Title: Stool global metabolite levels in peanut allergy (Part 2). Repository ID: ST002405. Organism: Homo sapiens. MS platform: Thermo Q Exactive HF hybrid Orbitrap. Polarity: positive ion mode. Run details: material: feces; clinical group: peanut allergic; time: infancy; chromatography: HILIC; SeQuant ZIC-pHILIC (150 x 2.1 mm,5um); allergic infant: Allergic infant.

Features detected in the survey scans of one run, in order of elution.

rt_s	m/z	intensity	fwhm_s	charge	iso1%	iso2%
542	148.1282	2.2e5	7	-	-	-
542	191.1035	2.0e5	12	-	-	-
542	102.0921	1.8e5	10	-	-	-
543	260.1117	5.7e5	17	1	20	-
543	301.1410	2.7e5	16	1	12	-
543	118.0732	2.6e5	10	-	-	-
543	130.0714	2.0e5	10	-	-	-
543	130.0332	1.7e5	13	-	-	-
543	207.1047	1.5e5	14	-	-	-
543	227.1131	1.4e5	11	-	-	-
543	244.0927	1.2e5	6	-	-	-
543	241.1036	1.1e5	8	-	-	-
545	339.1778	7.3e5	17	1	20	-
545	260.1141	7.3e5	15	-	-	-
545	288.2042	6.5e5	23	1	19	-
545	203.1036	5.4e5	7	-	-	-
545	300.1039	5.2e5	14	-	-	-
545	131.0839	3.8e5	15	-	-	-
545	159.1133	3.7e5	15	-	-	-
545	129.7346	1.8e5	11	-	-	-
545	84.0453	1.7e5	11	-	-	-
545	118.1055	1.7e5	7	-	-	-
545	352.1700	1.7e5	11	-	-	-
545	130.4400	1.6e5	14	-	-	-
545	166.0867	1.5e5	16	-	-	-
545	248.6465	1.4e5	13	-	-	-
545	72.0928	1.3e5	12	-	-	-
545	266.1224	1.2e5	9	-	-	-
545	354.2864	1.1e5	17	-	-	-
545	277.1407	1.1e5	9	-	-	-
545	362.1440	1.0e5	13	-	-	-
545	176.1287	1.0e5	10	-	-	-
546	300.1068	4.4e5	15	-	-	-
546	220.1170	3.3e5	17	-	-	-
546	118.3920	2.4e5	11	-	-	-
546	448.2177	1.5e5	17	-	-	-
546	124.0754	1.2e5	13	-	-	-
546	282.1542	1.1e5	7	-	-	-
546	117.8058	1.1e5	6	-	-	-
548	339.1747	7.9e5	17	1	18	-
548	130.1128	7.0e5	10	-	-	-
548	220.1190	4.4e5	15	-	-	-
548	224.0566	3.0e5	11	-	-	-
548	224.0543	2.8e5	16	-	-	-
548	258.1533	2.6e5	19	-	-	-
548	123.0405	1.6e5	12	-	-	-
548	302.1585	1.4e5	16	-	-	-
548	190.1067	1.3e5	16	-	-	-
548	278.0391	1.1e5	15	-	-	-
549	114.0919	7.2e5	32	-	-	-
549	288.2016	6.6e5	26	1	19	-
549	268.0916	5.5e5	16	1	18	-
549	272.1352	4.2e5	16	-	-	-
549	123.0972	2.8e5	16	-	-	-
549	195.0760	2.1e5	9	-	-	-
549	144.0661	1.7e5	13	-	-	-
549	162.0552	1.6e5	13	-	-	-
549	113.0351	1.6e5	14	-	-	-
549	372.1850	1.6e5	15	-	-	-
549	522.1922	1.1e5	9	-	-	-
549	144.6053	1.1e5	23	-	-	-
549	329.1728	1.1e5	9	-	-	-
549	100.1127	1.0e5	11	-	-	-
549	128.0710	9.9e4	19	-	-	-
550	77.0920	7.4e5	11	-	-	-
550	119.0838	7.3e5	15	-	-	-
550	260.1957	3.5e5	19	-	-	-
550	162.0557	1.9e5	10	-	-	-
550	489.1775	1.3e5	13	-	-	-
550	150.0590	1.2e5	13	-	-	-
552	213.1241	7.4e5	32	-	-	-
552	277.0882	5.7e5	17	-	-	-
552	268.0891	5.7e5	17	1	17	-
552	284.1000	4.1e5	16	1	12	-
552	246.1795	3.2e5	7	-	-	-
552	139.0184	2.9e5	18	-	-	-
552	247.1046	2.5e5	16	-	-	-
552	344.1321	2.3e5	16	-	-	-
552	152.1285	2.2e5	20	-	-	-
552	195.0774	1.7e5	19	-	-	-
552	218.1576	1.4e5	13	-	-	-
552	597.2881	1.3e5	9	-	-	-
554	277.0906	7.0e5	16	-	-	-
554	177.0873	5.4e5	9	-	-	-
554	86.0971	3.6e5	43	-	-	-
554	284.0976	3.5e5	20	1	14	-
554	342.1415	3.1e5	29	-	-	-
554	347.0969	2.8e5	27	-	-	-
554	144.9827	2.5e5	30	-	-	-
554	190.1081	2.4e5	20	-	-	-
554	213.0995	2.2e5	29	-	-	-
554	621.2826	1.7e5	17	-	-	-
554	168.0663	1.4e5	15	-	-	-
554	359.0925	1.3e5	13	-	-	-
554	363.1413	1.0e5	6	-	-	-
554	227.1022	1.0e5	10	-	-	-
555	147.0479	7.6e5	9	-	-	-
555	244.1303	5.8e5	22	1	15	-
555	133.0612	5.2e5	10	-	-	-
555	260.1982	3.9e5	10	-	-	-
555	300.1274	3.6e5	26	-	-	-
555	291.1200	3.5e5	12	-	-	-
555	169.0978	2.4e5	19	-	-	-
555	115.0510	1.9e5	8	-	-	-
555	354.2834	1.6e5	23	-	-	-
555	194.1026	1.4e5	10	-	-	-
555	174.1130	1.0e5	8	-	-	-
557	244.1284	5.6e5	14	1	16	-
557	447.2188	4.7e5	14	1	22	-
557	272.1326	4.4e5	17	1	9	-
557	291.1170	3.6e5	12	-	-	-
557	225.1222	3.2e5	13	-	-	-
557	176.0923	1.5e5	13	-	-	-
557	262.1293	1.5e5	13	-	-	-
557	211.0722	1.4e5	10	-	-	-
557	345.2265	1.2e5	10	-	-	-
557	271.0735	1.1e5	7	-	-	-
558	337.1589	8.0e5	10	1	15	-
558	305.0829	5.7e5	24	-	-	-
558	347.0933	3.6e5	18	-	-	-
558	342.1378	3.6e5	16	-	-	-
558	218.1125	1.7e5	12	-	-	-
560	337.1617	6.9e5	12	-	-	-
560	305.0857	5.1e5	27	-	-	-
560	300.1302	4.4e5	16	1	9	-
560	186.0769	3.1e5	4	-	-	-
560	248.1143	2.2e5	6	-	-	-
560	163.1333	2.0e5	7	-	-	-
560	345.2232	1.8e5	15	-	-	-
560	507.2384	1.7e5	9	-	-	-
560	328.1961	1.7e5	13	-	-	-
560	623.7774	1.5e5	11	-	-	-
560	86.3614	1.1e5	12	-	-	-
561	116.0926	5.4e5	21	-	-	-
561	116.3688	5.2e5	12	-	-	-
561	261.1434	3.3e5	33	-	-	-
561	157.0975	2.6e5	12	-	-	-
561	279.0998	2.1e5	11	-	-	-
561	121.0877	1.7e5	9	-	-	-
561	194.1029	1.5e5	8	-	-	-
561	302.2074	1.4e5	18	-	-	-
562	225.1243	2.1e5	14	-	-	-
562	77.8288	1.2e5	7	-	-	-
564	116.0259	6.5e5	22	-	-	-
564	204.1417	3.8e5	12	-	-	-
564	116.3457	3.2e5	20	-	-	-
564	122.1089	3.0e5	15	-	-	-
564	158.0809	1.8e5	6	-	-	-
564	120.0658	1.7e5	19	-	-	-
565	447.2146	5.5e5	56	-	-	-
565	164.0745	4.3e5	5	-	-	-
565	114.0920	4.0e5	5	-	-	-
565	232.1363	3.5e5	12	-	-	-
565	121.0879	2.7e5	15	-	-	-
565	176.1278	2.3e5	6	-	-	-
565	342.1404	2.2e5	12	-	-	-
565	152.1287	2.0e5	8	-	-	-
565	124.0891	1.6e5	8	-	-	-
565	77.9428	1.1e5	6	-	-	-
566	115.7742	7.8e5	11	3	16	-
566	237.1486	4.0e5	11	-	-	-
566	290.1612	3.8e5	16	-	-	-
566	123.0406	2.2e5	38	-	-	-
566	100.0762	2.1e5	21	-	-	-
566	116.2776	1.3e5	14	-	-	-
567	290.1585	4.5e5	14	-	-	-
567	75.0763	4.2e5	14	-	-	-
567	300.1931	2.1e5	16	-	-	-
569	484.7417	6.0e5	22	2	57	-
569	116.0585	5.6e5	10	-	-	-
569	116.3681	3.9e5	22	-	-	-
569	115.7974	3.4e5	16	-	-	-
569	327.1570	3.1e5	25	1	16	-
569	237.1464	2.9e5	17	-	-	-
569	74.0972	2.0e5	8	-	-	-
569	136.0623	1.1e5	6	-	-	-
570	116.1160	6.7e5	10	-	-	-
570	115.7753	3.8e5	12	-	-	-
570	218.1141	2.4e5	13	-	-	-
570	158.0929	1.9e5	14	-	-	-
570	211.1048	1.8e5	13	-	-	-
570	368.1568	1.7e5	9	-	-	-
570	100.0764	1.7e5	33	-	-	-
570	184.4715	1.3e5	10	-	-	-
570	77.9376	1.0e5	14	-	-	-
572	535.2678	4.3e5	23	-	-	-
572	182.0363	2.4e5	6	-	-	-
572	318.1146	2.3e5	11	-	-	-
572	368.1536	1.5e5	12	-	-	-
572	448.2186	1.5e5	13	-	-	-
572	522.2407	1.3e5	8	-	-	-
572	116.4630	1.2e5	15	-	-	-
573	275.0748	6.8e5	15	1	25	-
573	484.7458	6.3e5	14	2	54	-
573	176.1289	4.1e5	11	-	-	-
573	258.1098	2.6e5	21	-	-	-
573	158.0815	2.0e5	13	-	-	-
573	288.1428	1.8e5	8	-	-	-
573	300.1905	1.7e5	18	-	-	-
573	242.1570	1.6e5	12	-	-	-
